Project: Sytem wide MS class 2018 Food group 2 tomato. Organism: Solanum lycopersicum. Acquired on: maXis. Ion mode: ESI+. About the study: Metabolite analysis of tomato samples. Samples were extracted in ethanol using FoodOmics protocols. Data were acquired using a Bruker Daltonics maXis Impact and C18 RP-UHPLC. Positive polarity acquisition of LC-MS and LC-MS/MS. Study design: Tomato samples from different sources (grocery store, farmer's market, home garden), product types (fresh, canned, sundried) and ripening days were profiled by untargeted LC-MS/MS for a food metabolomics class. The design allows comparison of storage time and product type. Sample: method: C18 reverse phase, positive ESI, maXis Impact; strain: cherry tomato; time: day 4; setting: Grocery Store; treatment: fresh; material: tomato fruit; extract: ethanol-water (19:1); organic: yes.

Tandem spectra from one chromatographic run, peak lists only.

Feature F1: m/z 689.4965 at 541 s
Intense: 689.4950. Faint: 247.1288, 313.2704, 325.2134, 389.1738, 411.1469, 687.3537.

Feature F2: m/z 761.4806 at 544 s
Intense: 761.4818. Faint: 758.5328, 759.5310.

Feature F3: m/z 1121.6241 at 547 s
Intense: 1121.6228. Faint: 571.3967, 572.3956, 843.3931.

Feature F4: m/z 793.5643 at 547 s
Intense: 793.5634. Faint: 184.0730.

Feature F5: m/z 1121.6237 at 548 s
Intense: 1121.6219. Moderate: 571.3990. Faint: 572.3993, 843.4037.

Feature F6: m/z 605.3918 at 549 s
Intense: 605.3927. Moderate: 148.9969, 479.3871. Faint: 165.0868, 221.1550, 222.1600, 480.3839, 497.3961, 507.4037, 602.4380.

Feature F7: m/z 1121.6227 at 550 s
Intense: 1121.6221. Faint: 509.1483, 843.3972, 844.3907.

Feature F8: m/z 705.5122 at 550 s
Intense: 705.5129. Faint: 184.0629, 277.1852, 337.2752, 637.3546, 638.3522, 703.4703, 703.5113.

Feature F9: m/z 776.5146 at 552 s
Intense: 277.1808, 589.4465, 635.4894, 653.4390. Moderate: 137.0593, 184.0734, 278.1819, 590.4528, 636.4915, 654.4448.

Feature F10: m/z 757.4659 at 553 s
Intense: 277.1799, 613.4458. Moderate: 137.0592, 249.1855, 278.1838, 337.2734, 614.4496. Faint: 231.1755, 351.2200, 615.4517.

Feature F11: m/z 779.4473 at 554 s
Intense: 653.4382, 779.4454. Moderate: 184.0739, 654.4423. Faint: 277.1818, 317.1741, 373.2023, 655.4478, 671.4518, 776.5586.

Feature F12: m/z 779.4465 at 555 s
Intense: 653.4380, 779.4473. Moderate: 654.4428. Faint: 184.0725, 277.1804, 317.1738, 335.1829, 373.2011, 655.4432, 671.4503.

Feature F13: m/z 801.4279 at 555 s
Intense: 801.4292. Faint: 170.9790, 184.0739, 339.1555, 521.1854, 522.1909, 675.4349, 783.4128, 784.4168, 799.5247.

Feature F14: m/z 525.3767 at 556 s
Intense: 525.3773. Faint: 467.3622.

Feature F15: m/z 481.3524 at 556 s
Intense: 481.3493. Moderate: 479.2706.

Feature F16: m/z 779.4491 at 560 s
Intense: 777.4756. Faint: 184.0742, 203.0504, 347.0949, 653.4401, 654.4448, 777.5612.

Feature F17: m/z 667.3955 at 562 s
Intense: 541.3863, 667.3961. Moderate: 148.9970, 542.3911. Faint: 387.1577, 467.2609, 519.4073, 543.3888, 559.3945.

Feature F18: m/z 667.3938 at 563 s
Intense: 541.3864, 667.3947. Moderate: 148.9970, 542.3900. Faint: 387.1523, 467.2496, 519.4050, 520.4073, 543.3973, 559.3975.

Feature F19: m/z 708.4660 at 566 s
Intense: 708.4622. Faint: 597.4077.

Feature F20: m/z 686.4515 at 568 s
Intense: 686.4525. Faint: 148.9960, 387.1559, 409.1389.

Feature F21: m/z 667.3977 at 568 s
Intense: 664.4380, 664.9401. Moderate: 597.4146, 665.4403, 667.3943. Faint: 335.1865, 541.3854, 542.3896, 543.4033, 598.4149.

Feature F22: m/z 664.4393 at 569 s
Intense: 664.4376. Moderate: 597.4133. Faint: 148.9984, 311.2953, 389.2675, 541.3834, 542.3857, 598.4180, 599.4171, 619.4072.

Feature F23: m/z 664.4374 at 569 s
Intense: 664.4365. Moderate: 541.3875, 597.4130. Faint: 148.9963, 247.1283, 411.1631, 467.2471, 542.3913, 598.4152, 619.3969.

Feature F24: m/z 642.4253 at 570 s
Intense: 642.4251. Faint: 148.9971, 183.0408, 497.4242, 515.3701, 517.3857, 519.4023, 520.4083, 537.4067, 639.4340.

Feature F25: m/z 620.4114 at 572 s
Intense: 620.4119. Moderate: 540.0068. Faint: 393.9706, 455.9814, 475.9926, 477.9898, 493.3969, 497.4205, 541.0051, 558.0143.

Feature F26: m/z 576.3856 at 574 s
Intense: 576.3849. Faint: 574.8001.

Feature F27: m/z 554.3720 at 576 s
Intense: 554.3716. Faint: 119.0855, 133.0954, 145.1003, 159.1154, 174.1317, 551.6366.

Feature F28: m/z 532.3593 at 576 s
Intense: 532.3586. Faint: 497.3916, 498.4051.

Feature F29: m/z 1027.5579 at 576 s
Intense: 959.5698, 960.5750. Moderate: 961.5759. Faint: 216.9245, 681.3348, 959.4814, 962.5775.

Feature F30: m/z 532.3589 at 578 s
Intense: 532.3605. Faint: 530.2763.

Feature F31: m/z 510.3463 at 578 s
Intense: 510.3461. Faint: 508.2648.

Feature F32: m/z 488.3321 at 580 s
Intense: 488.3312. Faint: 184.8892.

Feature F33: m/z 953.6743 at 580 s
Intense: 953.6763. Faint: 226.9477, 950.5828, 951.5847.

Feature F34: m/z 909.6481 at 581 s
Intense: 909.6486. Faint: 631.3293, 681.3561, 682.3521, 770.4836.

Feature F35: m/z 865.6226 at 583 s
Intense: 865.6228. Faint: 184.0784, 863.5344.

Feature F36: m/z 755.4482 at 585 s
Intense: 629.4387, 755.4470. Moderate: 630.4425. Faint: 277.1775, 313.2740, 335.2557, 631.4433, 647.4462.

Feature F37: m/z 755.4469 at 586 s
Intense: 629.4396, 755.4478. Moderate: 630.4434. Faint: 313.2734, 335.1822, 335.2555, 351.2174, 373.1996, 631.4434, 647.4505.

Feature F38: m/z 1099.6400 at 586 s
Intense: 1099.6384. Faint: 226.9541, 235.2118, 487.4090, 739.6189, 757.6347, 821.4134, 843.4033, 935.5651, 936.5676.

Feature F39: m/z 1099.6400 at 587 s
Intense: 1099.6398. Faint: 505.4212, 935.5667.

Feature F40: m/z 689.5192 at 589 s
Intense: 689.5188. Moderate: 561.4083, 687.4178. Faint: 184.0734, 562.4166.

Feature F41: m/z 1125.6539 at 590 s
Intense: 1125.6604. Moderate: 961.5778. Faint: 962.5869.

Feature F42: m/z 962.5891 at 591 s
Intense: 962.5898. Faint: 681.3441, 682.3463, 683.3619, 684.3688, 736.5302, 799.5318.

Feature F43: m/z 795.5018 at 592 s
Intense: 736.5350, 795.5022. Moderate: 517.2797, 519.2926, 737.5403. Faint: 738.5424.

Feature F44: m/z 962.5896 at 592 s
Intense: 962.5897. Faint: 681.3466, 682.3487, 683.3604, 684.3668, 799.5315.

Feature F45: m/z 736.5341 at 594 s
Intense: 736.5339. Faint: 482.3083.

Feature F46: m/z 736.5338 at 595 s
Intense: 736.5338. Faint: 482.3091.

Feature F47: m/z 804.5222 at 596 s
Intense: 736.5322, 737.5367. Faint: 738.5353.

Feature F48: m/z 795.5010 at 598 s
Intense: 736.5338, 737.5384. Moderate: 795.5032. Faint: 184.0741, 519.2952, 738.5394.

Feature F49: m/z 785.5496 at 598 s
Intense: 785.5539. Faint: 649.5434, 783.1765, 783.5131.

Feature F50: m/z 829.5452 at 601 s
Intense: 785.5536, 829.5434. Moderate: 786.5555. Faint: 665.3748, 725.5356, 726.5322, 771.5028, 772.5068, 787.5638, 827.4464.

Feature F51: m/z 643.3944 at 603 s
Intense: 517.3896, 643.3921. Moderate: 148.9982, 518.3893, 519.4039. Faint: 184.8885, 387.1468, 443.2543, 495.4101, 535.3935.

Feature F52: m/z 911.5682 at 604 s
Intense: 911.5684. Moderate: 797.5126, 798.5216. Faint: 519.2999, 659.3580.

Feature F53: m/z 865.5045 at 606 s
Intense: 797.5167, 798.5207. Moderate: 799.5241. Faint: 519.2916, 520.2939.

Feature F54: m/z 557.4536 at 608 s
Intense: 557.4542. Faint: 511.4160, 555.4360.

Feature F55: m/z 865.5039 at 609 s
Intense: 797.5176, 798.5212. Moderate: 799.5223. Faint: 519.2920.

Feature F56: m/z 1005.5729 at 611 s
Intense: 937.5878, 938.5912. Moderate: 939.5967. Faint: 940.5883.

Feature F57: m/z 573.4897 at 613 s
Intense: 573.4948. Faint: 95.0830, 107.0841, 135.1160, 145.1014, 261.2203, 571.4762.

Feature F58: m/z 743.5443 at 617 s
Intense: 599.4935, 743.5433. Moderate: 306.2806. Faint: 337.2744, 519.2949, 597.4860, 598.4929, 600.4995, 617.4427, 741.4404.

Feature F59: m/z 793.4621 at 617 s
Intense: 667.4549, 793.4604. Moderate: 668.4609. Faint: 349.1984, 513.2325, 519.2963, 669.4588, 685.4725, 790.5190, 791.5161.

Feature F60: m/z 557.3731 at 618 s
Intense: 148.9973, 557.3724. Faint: 149.9998, 167.0063, 449.3747, 450.3750.

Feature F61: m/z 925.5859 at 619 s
Intense: 925.5869. Faint: 226.9542, 290.0409, 326.0628, 619.4677, 645.3373, 683.3597, 717.4494, 760.4916, 782.4770.

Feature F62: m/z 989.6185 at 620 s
Intense: 989.6207. Faint: 681.3406, 782.4718, 937.5829.

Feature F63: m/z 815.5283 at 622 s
Intense: 815.5281. Faint: 369.2424, 377.2672, 378.2698, 461.2528, 462.2566, 535.2920, 681.5060, 812.4982, 813.5017.

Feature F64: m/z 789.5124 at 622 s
Intense: 789.5118. Moderate: 787.5651. Faint: 245.2246, 263.2350, 375.2539, 438.2610, 667.4558, 786.0076, 786.5340, 787.4918.

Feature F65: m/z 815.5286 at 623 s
Intense: 815.5284. Faint: 377.2659, 378.2732, 461.2492, 535.2918, 813.4799, 813.5380.

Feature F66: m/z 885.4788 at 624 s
Intense: 885.4760. Faint: 607.2563, 631.3288, 799.5217, 800.5281, 883.6118.

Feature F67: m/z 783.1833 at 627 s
Intense: 781.1873, 783.1870. Faint: 184.0728.

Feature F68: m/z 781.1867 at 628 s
Intense: 781.1863. Moderate: 184.0735. Faint: 299.0609, 335.2583, 337.2742, 651.4615, 652.4643, 777.4653, 778.4755, 778.5445.

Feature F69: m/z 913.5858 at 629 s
Intense: 913.5871. Faint: 429.3287, 469.3688, 657.3367, 659.3589, 799.5469, 800.5396, 911.5035.

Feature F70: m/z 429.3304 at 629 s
Intense: 429.3318. Moderate: 165.0913. Faint: 90.9757, 95.0839, 137.0940, 163.1134, 177.0894, 191.1079, 205.1221, 219.1386.

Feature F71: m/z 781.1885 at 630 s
Intense: 184.0737. Moderate: 781.1873. Faint: 185.0779, 651.4623, 652.4565, 777.4745, 777.5394, 778.5330, 779.4863, 779.5457.

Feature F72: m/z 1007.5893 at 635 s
Intense: 939.6033, 940.6076. Moderate: 941.6060. Faint: 942.6030.

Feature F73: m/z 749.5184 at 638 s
Intense: 749.5158. Faint: 337.2720, 469.2757, 470.2828, 521.2985, 522.3051, 625.4420, 626.4476, 627.5151.

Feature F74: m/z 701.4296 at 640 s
Intense: 701.4289. Moderate: 698.4828, 698.9866. Faint: 148.9997, 573.4151, 699.3436, 699.4203, 699.4887, 699.5489.

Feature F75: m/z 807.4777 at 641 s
Intense: 681.4692, 682.4727, 807.4786. Faint: 635.4162, 683.4822, 699.4764.

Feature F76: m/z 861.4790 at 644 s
Intense: 801.5494, 802.5528, 861.4786. Moderate: 803.5530, 859.0813. Faint: 521.3124, 605.2394, 858.1767, 858.5793, 859.5884.

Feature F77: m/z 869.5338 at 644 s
Intense: 801.5494, 802.5518. Faint: 521.3096, 803.5541.

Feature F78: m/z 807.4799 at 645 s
Intense: 803.5554, 804.5585. Moderate: 681.4711, 805.5640, 807.4794. Faint: 521.3095, 522.3127, 523.3149, 524.3171, 682.4752.

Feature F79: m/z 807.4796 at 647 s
Intense: 803.5562, 804.5575. Moderate: 681.4687, 805.5575, 807.4777. Faint: 521.2988, 522.3107, 523.3127, 682.4800.

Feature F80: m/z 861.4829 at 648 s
Intense: 801.5502, 861.4779. Moderate: 802.5527. Faint: 583.2570, 605.2386, 639.4906, 803.5507, 858.5807, 859.0880, 859.5855.

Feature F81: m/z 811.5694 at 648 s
Intense: 811.5670. Faint: 681.4716, 682.4703, 683.4842, 808.4880, 809.4857, 809.5405.

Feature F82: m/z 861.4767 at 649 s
Intense: 861.4772. Faint: 583.2512, 584.2547, 605.2357, 606.2367, 639.4979, 801.5466, 802.5499, 803.5568, 858.5755.

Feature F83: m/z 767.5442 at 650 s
Intense: 767.5424. Faint: 327.2892, 337.2753, 635.4602, 636.4588, 764.5055, 764.5447, 765.5203.

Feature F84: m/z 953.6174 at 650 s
Intense: 953.6183. Faint: 216.9158, 683.3616, 827.5656, 828.5663, 887.4858, 888.4987.

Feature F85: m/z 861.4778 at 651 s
Intense: 861.4768. Faint: 583.2501, 584.2591, 605.2368, 606.2377, 635.4599, 801.5504, 802.5570, 858.2014, 859.0864.

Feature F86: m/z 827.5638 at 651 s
Intense: 827.5637. Moderate: 519.2884. Faint: 173.9926, 216.9234, 520.2921, 549.3389, 550.3460, 825.5496.

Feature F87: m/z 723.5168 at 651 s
Intense: 723.5168. Faint: 216.9196, 597.4918, 622.4874, 720.4797, 721.4007, 721.5168.

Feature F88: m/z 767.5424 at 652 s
Intense: 767.5447. Moderate: 764.5427, 765.5347. Faint: 226.9512, 313.2743, 337.2714, 635.4548, 765.4516.

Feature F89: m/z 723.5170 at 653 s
Intense: 723.5168. Faint: 216.9235, 226.9517, 527.4046, 597.4800, 600.5165, 685.4253, 721.4246, 721.5047.

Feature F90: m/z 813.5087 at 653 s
Intense: 813.5110. Faint: 313.2769, 325.2056, 355.0698, 533.2716, 534.2719, 557.2698, 558.2756, 795.5026, 811.5771.

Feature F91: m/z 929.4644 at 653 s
Intense: 861.4769, 862.4800. Moderate: 813.5120, 863.4832. Faint: 583.2562, 814.5177, 927.6084, 929.4606.

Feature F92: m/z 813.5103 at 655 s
Intense: 813.5114. Faint: 299.0597, 355.0681, 533.2675, 534.2796, 535.2882, 557.2711, 558.2729.

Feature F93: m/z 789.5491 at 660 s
Intense: 789.5476. Moderate: 519.2938. Faint: 511.3214, 520.2990, 786.4838, 787.4831.

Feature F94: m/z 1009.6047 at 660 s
Intense: 941.6170, 942.6229. Moderate: 943.6274, 1006.2274, 1007.2156. Faint: 839.5261, 888.4899, 944.6306.

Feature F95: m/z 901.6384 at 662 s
Intense: 901.6346. Faint: 767.4657, 768.4652.

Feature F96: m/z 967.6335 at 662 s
Intense: 967.6339. Faint: 365.1075, 683.3672, 684.3646, 687.3788, 777.5483, 965.6261.

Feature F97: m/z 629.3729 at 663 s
Intense: 629.3745. Faint: 299.0615, 317.8761, 458.3663, 585.5328.

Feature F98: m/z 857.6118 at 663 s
Intense: 857.6103. Faint: 226.9505, 605.2316, 791.4399, 855.2142.

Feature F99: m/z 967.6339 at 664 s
Intense: 967.6334. Faint: 521.3187, 683.3615, 684.3729, 687.3852, 777.5490, 778.5492, 805.5858, 965.6391.

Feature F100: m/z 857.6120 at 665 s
Intense: 857.6138. Moderate: 803.5617, 855.2040. Faint: 791.4064, 791.4581, 854.5826.
